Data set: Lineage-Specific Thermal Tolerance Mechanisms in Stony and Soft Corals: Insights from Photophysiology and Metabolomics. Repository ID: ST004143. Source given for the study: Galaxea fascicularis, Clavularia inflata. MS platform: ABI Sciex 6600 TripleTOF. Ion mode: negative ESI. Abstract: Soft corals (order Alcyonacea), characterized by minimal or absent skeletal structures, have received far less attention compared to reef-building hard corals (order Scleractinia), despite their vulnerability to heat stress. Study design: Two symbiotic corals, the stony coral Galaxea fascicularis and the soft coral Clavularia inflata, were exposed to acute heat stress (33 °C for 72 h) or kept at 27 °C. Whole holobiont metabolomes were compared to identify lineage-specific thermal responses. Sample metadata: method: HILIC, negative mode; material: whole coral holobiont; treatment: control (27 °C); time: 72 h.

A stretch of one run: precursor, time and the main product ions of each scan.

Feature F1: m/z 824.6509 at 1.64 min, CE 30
301.2180 / 4; 644.5977 / 2; 723.5166 / 3; 750.5443 / 100;
824.6402 / 14

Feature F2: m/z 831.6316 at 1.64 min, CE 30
61.9884 / 8; 710.5191 / 10; 750.5225 / 21; 754.5682 / 3;
756.6107 / 7; 757.5833 / 86; 757.6251 / 7; 779.5853 / 11;
781.5959 / 100; 824.6198 / 14

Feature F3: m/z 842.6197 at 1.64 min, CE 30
602.5610 / 3; 620.5627 / 4; 768.5169 / 3; 768.5388 / 3;
768.5977 / 10; 779.5715 / 2; 782.5718 / 3; 782.6138 / 100;
792.5499 / 6; 792.5620 / 5; 796.6134 / 10

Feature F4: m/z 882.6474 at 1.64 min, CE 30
116.9229 / 2; 752.5688 / 9; 761.5285 / 7; 778.5434 / 20;
782.6189 / 4; 807.6124 / 5; 808.6219 / 100; 822.6042 / 5;
822.6448 / 22; 842.5681 / 9; 882.6553 / 30

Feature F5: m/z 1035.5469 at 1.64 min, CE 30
75.0099 / 5; 103.0002 / 6; 673.3436 / 7; 681.3511 / 12;
931.5302 / 17; 1035.5581 / 100

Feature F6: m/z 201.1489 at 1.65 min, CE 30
59.0149 / 59; 61.9888 / 9; 121.0345 / 6; 155.1448 / 54;
183.1408 / 16; 201.1526 / 100

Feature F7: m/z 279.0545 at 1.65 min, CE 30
61.9888 / 87; 228.0802 / 100

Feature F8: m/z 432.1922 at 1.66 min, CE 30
61.9922 / 86; 129.0150 / 77; 336.2229 / 100

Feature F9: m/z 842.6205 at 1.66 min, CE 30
277.2135 / 2; 602.5640 / 6; 768.5448 / 11; 768.5766 / 8;
781.5979 / 5; 782.5681 / 4; 782.6136 / 100; 790.5250 / 6;
792.5227 / 5; 794.6238 / 4; 796.6260 / 7; 796.6544 / 4

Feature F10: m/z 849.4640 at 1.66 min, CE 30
333.2093 / 1; 335.2245 / 1; 458.2708 / 1; 459.2724 / 1;
553.5009 / 1; 607.1930 / 2; 686.5123 / 2; 730.5634 / 1;
745.4844 / 1; 748.5255 / 2; 775.5249 / 2; 789.5389 / 1;
811.6146 / 1; 811.6672 / 4; 813.6400 / 2; 815.6173 / 3;
849.4646 / 100

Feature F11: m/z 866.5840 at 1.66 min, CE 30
329.2406 / 8; 745.4702 / 7; 746.4713 / 13; 762.5331 / 5;
792.5436 / 100; 792.5996 / 12; 804.5419 / 10; 804.5956 / 5;
806.5782 / 9; 806.5953 / 10; 806.6250 / 9; 849.4594 / 5;
866.5947 / 5

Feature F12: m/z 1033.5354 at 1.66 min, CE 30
61.9921 / 3; 103.0064 / 7; 673.3613 / 6; 973.5283 / 14;
1033.5292 / 100

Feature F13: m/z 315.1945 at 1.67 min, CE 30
61.9913 / 100

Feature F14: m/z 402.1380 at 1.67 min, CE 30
61.9888 / 100

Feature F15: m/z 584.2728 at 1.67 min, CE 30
302.2182 / 56; 346.0993 / 100; 430.1961 / 22

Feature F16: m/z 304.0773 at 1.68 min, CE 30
61.9891 / 100

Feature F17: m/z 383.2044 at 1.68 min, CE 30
97.0319 / 3; 109.0261 / 2; 119.0508 / 2; 125.0948 / 2;
140.0374 / 2; 167.1085 / 2; 347.2576 / 100; 365.2646 / 14;
383.2070 / 3

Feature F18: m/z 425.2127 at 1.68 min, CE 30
57.0361 / 40; 59.0152 / 62; 61.9888 / 79; 87.0410 / 100;
109.0293 / 14; 139.0354 / 16

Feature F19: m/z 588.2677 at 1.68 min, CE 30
61.9877 / 35; 511.1905 / 100; 544.2205 / 83

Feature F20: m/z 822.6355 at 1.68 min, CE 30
179.0552 / 1; 616.5370 / 1; 642.5801 / 4; 660.5798 / 1;
796.5759 / 1; 796.6230 / 27; 822.6396 / 100

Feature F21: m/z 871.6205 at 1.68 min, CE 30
61.9880 / 13; 333.2122 / 3; 767.5726 / 5; 767.6050 / 3;
782.6170 / 2; 797.5583 / 2; 797.6013 / 5; 810.6315 / 5;
810.6618 / 2; 811.6518 / 100; 871.6299 / 16

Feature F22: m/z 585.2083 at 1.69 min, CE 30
481.1917 / 4; 481.2029 / 13; 509.1952 / 100; 541.2159 / 8;
541.2376 / 3

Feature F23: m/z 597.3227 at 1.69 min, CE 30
253.0910 / 15; 257.2253 / 4; 301.2174 / 100

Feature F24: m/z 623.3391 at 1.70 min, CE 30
253.0954 / 20; 283.2404 / 11; 327.2346 / 100; 579.2393 / 3;
579.2584 / 5

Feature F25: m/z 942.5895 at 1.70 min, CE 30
103.0049 / 8; 116.9305 / 14; 130.9445 / 6; 131.0312 / 2;
146.9626 / 9; 221.0046 / 14; 303.2207 / 16; 723.5016 / 25;
749.5385 / 25; 750.5079 / 10; 750.5411 / 100; 751.5372 / 40;
751.5510 / 10; 753.5401 / 8; 753.5759 / 10; 782.6211 / 54;
838.6670 / 24; 838.6902 / 24; 868.5828 / 38; 868.6469 / 5

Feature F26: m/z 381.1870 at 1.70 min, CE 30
59.0178 / 25; 61.9899 / 28; 99.0149 / 22; 109.0681 / 18;
137.1011 / 15; 139.1106 / 10; 155.1096 / 33; 169.0788 / 23;
171.0112 / 23; 171.9824 / 29; 179.1068 / 6; 183.1027 / 30;
195.1372 / 28; 201.1505 / 100; 255.2296 / 28

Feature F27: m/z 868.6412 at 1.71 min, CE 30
794.5637 / 8; 794.5938 / 4; 796.6050 / 2; 808.6352 / 100;
868.6390 / 3

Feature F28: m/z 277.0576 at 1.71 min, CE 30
59.0160 / 63; 61.9893 / 100; 88.0057 / 34; 142.9971 / 87

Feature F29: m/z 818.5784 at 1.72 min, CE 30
61.9899 / 1; 103.0032 / 1; 179.0583 / 1; 630.5687 / 1;
630.5920 / 1; 744.5504 / 6; 744.5767 / 4; 744.5914 / 1;
750.5468 / 1; 766.5473 / 1; 782.5652 / 1; 782.6114 / 19;
784.5224 / 3; 784.5453 / 9; 784.5759 / 1; 786.5474 / 1;
786.5655 / 2; 810.5436 / 1; 810.6472 / 28; 818.5891 / 100

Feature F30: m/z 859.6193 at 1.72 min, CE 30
61.9883 / 48; 327.2316 / 2; 755.5837 / 6; 782.6577 / 3;
785.5684 / 20; 785.6068 / 4; 797.6093 / 1; 809.6330 / 6;
812.6625 / 3; 818.5858 / 11; 823.6585 / 5; 859.6179 / 100

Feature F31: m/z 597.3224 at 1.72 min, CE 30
253.0914 / 14; 257.2274 / 7; 301.2168 / 100

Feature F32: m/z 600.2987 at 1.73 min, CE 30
61.9885 / 100; 301.2140 / 3; 302.2158 / 3; 375.2314 / 2

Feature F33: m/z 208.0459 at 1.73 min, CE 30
59.0162 / 49; 61.9860 / 100; 79.9576 / 76; 123.0300 / 94

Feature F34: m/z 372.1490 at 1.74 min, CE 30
61.9890 / 28; 70.0311 / 44; 120.0150 / 26; 148.0064 / 100

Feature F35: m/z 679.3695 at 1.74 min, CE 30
169.0854 / 100; 229.1994 / 5; 253.0891 / 46; 253.1187 / 8;
273.1803 / 40; 377.2484 / 7; 559.2588 / 12

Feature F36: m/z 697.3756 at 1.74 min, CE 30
97.0648 / 22; 151.0773 / 58; 169.0887 / 65; 187.0217 / 95;
187.0970 / 95; 253.0821 / 62; 273.1770 / 28; 573.2808 / 53;
573.3034 / 100

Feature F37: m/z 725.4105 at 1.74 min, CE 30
61.9938 / 10; 97.0683 / 6; 169.0910 / 27; 303.2313 / 46;
304.2329 / 97; 305.2389 / 78; 306.2438 / 23; 395.2607 / 22;
438.2782 / 21; 438.3041 / 28; 439.2997 / 21; 577.2429 / 100

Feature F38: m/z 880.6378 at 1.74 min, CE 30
85.0259 / 3; 367.2123 / 7; 794.5113 / 10; 794.6165 / 11;
794.6506 / 7; 795.6271 / 18; 798.6124 / 7; 806.5734 / 5;
806.6098 / 100; 818.5900 / 5; 820.6389 / 5; 880.6484 / 27

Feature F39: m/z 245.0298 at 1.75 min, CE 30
59.0145 / 100; 96.9578 / 24; 98.9559 / 4; 140.0129 / 71;
150.0317 / 13; 155.0325 / 29

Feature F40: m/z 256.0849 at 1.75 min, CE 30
59.0139 / 72; 96.9590 / 100; 170.9954 / 20; 182.0491 / 76

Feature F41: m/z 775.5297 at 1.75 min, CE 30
61.9897 / 29; 265.1526 / 16; 301.2137 / 11; 327.2466 / 4;
715.5730 / 10; 746.5068 / 23; 775.5394 / 100

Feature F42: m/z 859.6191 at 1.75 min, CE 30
61.9897 / 35; 630.5558 / 2; 630.5934 / 3; 648.6126 / 11;
755.5773 / 5; 785.5728 / 20; 798.6136 / 4; 799.6331 / 6;
809.6047 / 7; 810.6544 / 100; 812.6760 / 3

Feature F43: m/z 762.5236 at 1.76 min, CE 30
559.4673 / 5; 688.4342 / 5; 688.5099 / 4; 726.5518 / 38;
726.5834 / 2; 762.5272 / 100

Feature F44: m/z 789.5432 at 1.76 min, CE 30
61.9888 / 100; 600.4160 / 11; 715.4923 / 8; 739.4996 / 21;
789.5350 / 77

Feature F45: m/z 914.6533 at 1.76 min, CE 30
103.0026 / 10; 722.5222 / 8; 810.6452 / 100; 914.6544 / 38

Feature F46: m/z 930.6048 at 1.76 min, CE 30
283.2427 / 2; 327.2308 / 12; 379.1260 / 3; 397.1294 / 8;
398.1297 / 5; 415.1334 / 3; 656.3477 / 3; 673.3481 / 3;
674.3500 / 7; 750.5432 / 2; 750.5681 / 5; 808.6403 / 3;
810.6622 / 6; 811.4971 / 5; 856.5744 / 100; 930.6171 / 15

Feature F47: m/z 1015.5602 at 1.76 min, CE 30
273.1769 / 7; 273.1902 / 7; 301.2132 / 13; 379.1324 / 11;
397.1344 / 28; 397.1653 / 4; 415.1421 / 6; 653.2922 / 19;
681.3635 / 7; 699.3597 / 100; 699.4038 / 2; 811.5261 / 7;
856.5963 / 13; 857.5474 / 10; 955.5231 / 28; 955.5608 / 29

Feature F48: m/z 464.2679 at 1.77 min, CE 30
78.9585 / 13; 140.0111 / 38; 196.0356 / 100; 267.2570 / 16;
267.2715 / 38; 375.2264 / 7; 403.2589 / 70; 421.2691 / 5

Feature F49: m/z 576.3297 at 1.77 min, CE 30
61.9871 / 100; 279.2368 / 10; 280.2361 / 54; 395.2462 / 6;
421.2763 / 25; 464.3176 / 79; 532.2530 / 11

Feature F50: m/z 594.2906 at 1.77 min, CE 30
40.0187 / 13; 40.0212 / 5; 61.9870 / 10; 80.9165 / 8;
84.0104 / 83; 253.0926 / 100; 273.1866 / 21; 338.0579 / 62

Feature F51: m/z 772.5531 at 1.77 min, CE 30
532.4566 / 6; 532.4835 / 5; 712.5308 / 100

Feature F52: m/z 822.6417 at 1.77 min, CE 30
119.0378 / 2; 179.0554 / 1; 367.3153 / 2; 642.5877 / 4;
660.6001 / 1; 712.5429 / 1; 712.5654 / 1; 748.5259 / 3;
772.5764 / 1; 784.6130 / 1; 822.6479 / 100

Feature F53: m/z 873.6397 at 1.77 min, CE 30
61.9887 / 81; 808.6334 / 5; 812.6575 / 6; 813.6539 / 8;
873.6426 / 100

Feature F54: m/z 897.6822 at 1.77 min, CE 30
61.9865 / 6; 284.2704 / 6; 708.5013 / 10; 778.5733 / 27;
793.5707 / 30; 796.6655 / 15; 808.6422 / 20; 809.6161 / 10;
812.6055 / 5; 812.6389 / 81; 812.6672 / 28; 813.6379 / 10;
823.6092 / 100; 823.6495 / 5; 837.6420 / 49; 837.6841 / 21;
873.6393 / 16; 873.6595 / 24

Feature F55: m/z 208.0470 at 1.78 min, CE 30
59.0165 / 100; 96.0196 / 32; 123.0391 / 72

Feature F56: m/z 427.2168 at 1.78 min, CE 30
59.0175 / 20; 61.9926 / 16; 80.9607 / 12; 97.0654 / 19;
153.0962 / 12; 173.0826 / 9; 183.1006 / 9; 231.1045 / 100;
329.2486 / 36

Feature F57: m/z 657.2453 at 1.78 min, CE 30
513.2571 / 12; 577.2442 / 100; 655.4011 / 11; 657.2358 / 6

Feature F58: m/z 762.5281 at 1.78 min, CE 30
257.2307 / 2; 546.4938 / 4; 657.4946 / 11; 657.5203 / 5;
688.4291 / 4; 688.4819 / 3; 726.5460 / 42; 726.6403 / 1;
760.1105 / 2; 762.5214 / 100

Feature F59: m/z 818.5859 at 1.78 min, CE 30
61.9872 / 2; 281.2482 / 1; 307.1806 / 1; 722.4953 / 2;
722.5211 / 1; 726.5703 / 3; 744.5558 / 22; 782.6156 / 59;
784.5528 / 20; 786.5394 / 2; 786.5777 / 6; 818.5793 / 100

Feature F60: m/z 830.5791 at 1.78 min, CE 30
75.0071 / 1; 103.0025 / 3; 709.5072 / 2; 710.5282 / 5;
726.5560 / 11; 748.5245 / 8; 755.6120 / 2; 756.5896 / 25;
778.5831 / 6; 778.6262 / 2; 780.5861 / 33; 780.7205 / 2;
782.6155 / 2; 782.6430 / 2; 783.5914 / 3; 783.6223 / 6;
784.6257 / 2; 794.6147 / 20; 794.6517 / 2; 797.6364 / 4;
818.5648 / 2; 830.5909 / 100

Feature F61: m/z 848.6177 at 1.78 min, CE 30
335.2301 / 1; 458.2644 / 2; 744.5605 / 1; 810.6407 / 9;
810.6697 / 2; 812.6577 / 5; 814.6121 / 1; 848.6211 / 100

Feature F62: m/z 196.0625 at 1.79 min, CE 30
69.0350 / 31; 96.9614 / 100; 160.0434 / 70

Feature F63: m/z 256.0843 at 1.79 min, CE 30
59.0156 / 40; 61.9892 / 4; 79.9568 / 8; 93.9700 / 5;
96.9597 / 100; 182.0471 / 79
